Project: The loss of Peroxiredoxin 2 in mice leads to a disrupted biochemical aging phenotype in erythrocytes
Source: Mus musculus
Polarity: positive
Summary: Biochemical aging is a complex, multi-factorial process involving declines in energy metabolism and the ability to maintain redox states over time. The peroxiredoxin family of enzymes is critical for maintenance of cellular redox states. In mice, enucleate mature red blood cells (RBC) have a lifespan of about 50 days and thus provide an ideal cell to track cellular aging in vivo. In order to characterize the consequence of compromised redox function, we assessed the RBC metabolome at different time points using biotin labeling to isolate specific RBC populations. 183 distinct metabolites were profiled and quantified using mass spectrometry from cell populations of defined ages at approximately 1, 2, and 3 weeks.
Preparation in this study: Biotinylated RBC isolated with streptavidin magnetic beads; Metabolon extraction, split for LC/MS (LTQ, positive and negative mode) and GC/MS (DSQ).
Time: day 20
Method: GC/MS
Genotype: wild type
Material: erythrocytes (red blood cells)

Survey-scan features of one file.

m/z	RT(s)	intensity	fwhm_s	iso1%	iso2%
269.1	951	7.7e4	9	-	-
194.2	951	6.2e4	5	-	-
265.4	951	6.2e4	2	-	-
205.4	952	1.4e5	2	-	-
279.8	952	9.2e4	3	-	-
197.2	952	8.4e4	2	-	-
59.2	952	1.2e5	2	-	-
253.1	952	1.2e5	3	-	-
268.0	952	1.1e5	1	-	-
430.3	952	6.2e4	1	-	-
249.0	953	1.4e5	5	-	-
146.4	953	1.3e5	3	-	-
132.5	953	1.2e5	3	-	-
163.0	953	8.0e4	8	-	-
431.2	953	7.3e4	4	-	-
328.9	953	6.4e4	3	-	-
97.0	953	9.8e4	4	-	-
293.3	953	7.4e4	2	-	-
223.2	953	7.0e4	3	-	-
69.0	953	6.2e4	2	-	-
295.1	954	6.8e4	5	-	-
71.0	954	6.3e4	1	-	-
119.3	954	7.9e4	2	-	-
197.4	955	1.0e5	2	-	-
203.8	955	7.9e4	2	-	-
121.2	955	7.3e4	1	-	-
117.0	955	6.7e4	5	-	-
72.1	955	2.4e5	1	-	-
114.9	955	6.7e4	2	-	-
132.2	955	8.3e4	3	-	-
250.2	955	6.1e4	1	-	-
430.1	955	1.1e5	4	-	-
81.0	956	6.1e4	2	-	-
221.1	956	1.9e5	6	17	-
102.9	956	7.7e4	2	-	-
149.1	956	9.8e4	1	-	-
310.4	956	9.4e4	2	-	-
134.4	956	8.6e4	2	-	-
177.1	957	1.2e5	5	-	-
313.3	957	1.1e5	2	-	-
97.0	957	9.3e4	1	-	-
190.3	957	8.0e4	3	-	-
279.9	957	1.2e5	1	-	-
220.2	957	8.9e4	3	-	-
129.1	957	6.9e4	7	-	-
253.0	957	1.0e5	1	-	-
95.4	957	1.4e5	3	-	-
55.1	957	7.3e4	5	-	-
145.2	957	6.3e4	9	-	-
69.1	957	6.0e4	4	-	-
205.5	958	2.0e5	3	-	-
340.4	958	1.2e5	2	-	-
219.2	958	6.2e4	4	-	-
57.1	958	9.8e4	2	-	-
59.2	958	9.6e4	9	-	-
165.1	958	6.7e4	2	-	-
285.2	958	6.6e4	2	13	-
77.0	958	7.5e4	2	-	-
210.1	958	9.6e4	5	-	-
131.2	958	6.7e4	4	-	-
489.2	959	6.2e4	1	25	-
324.7	959	1.5e5	2	-	-
239.2	959	7.5e4	2	-	-
280.1	959	1.0e5	2	-	-
297.3	959	7.7e4	1	34	-
203.2	959	6.0e4	3	-	-
146.0	959	1.2e5	2	-	-
296.8	959	8.5e4	1	-	-
162.9	959	8.0e4	4	-	-
71.2	960	8.2e4	2	-	-
131.0	960	7.5e4	1	-	-
265.9	960	6.6e4	6	-	-
223.2	960	6.5e4	4	-	-
205.2	960	2.0e5	8	-	-
189.9	960	8.5e4	2	-	-
196.9	960	1.0e5	1	-	-
279.1	960	8.4e4	3	-	-
250.2	960	7.5e4	2	-	-
220.7	961	9.7e4	3	-	-
339.8	961	7.3e4	3	-	-
280.5	961	2.6e5	2	-	-
133.1	961	2.4e5	6	-	-
343.1	961	1.6e5	2	-	-
340.3	961	1.3e5	2	-	-
266.5	961	1.2e5	3	-	-
194.1	961	9.5e4	6	-	-
195.2	961	8.1e4	2	-	-
252.2	961	5.9e4	3	-	-
176.8	961	1.1e5	2	-	-
249.1	961	1.2e5	2	-	-
179.1	961	8.6e4	3	-	-
269.1	961	7.7e4	3	-	-
103.1	961	6.9e4	5	-	-
119.5	961	6.4e4	2	-	-
134.3	962	8.9e4	1	-	-
356.1	962	1.0e5	2	-	-
326.1	962	1.3e5	2	-	-
253.0	962	8.9e4	1	-	-
96.8	963	9.5e4	2	-	-
210.3	963	8.4e4	3	-	-
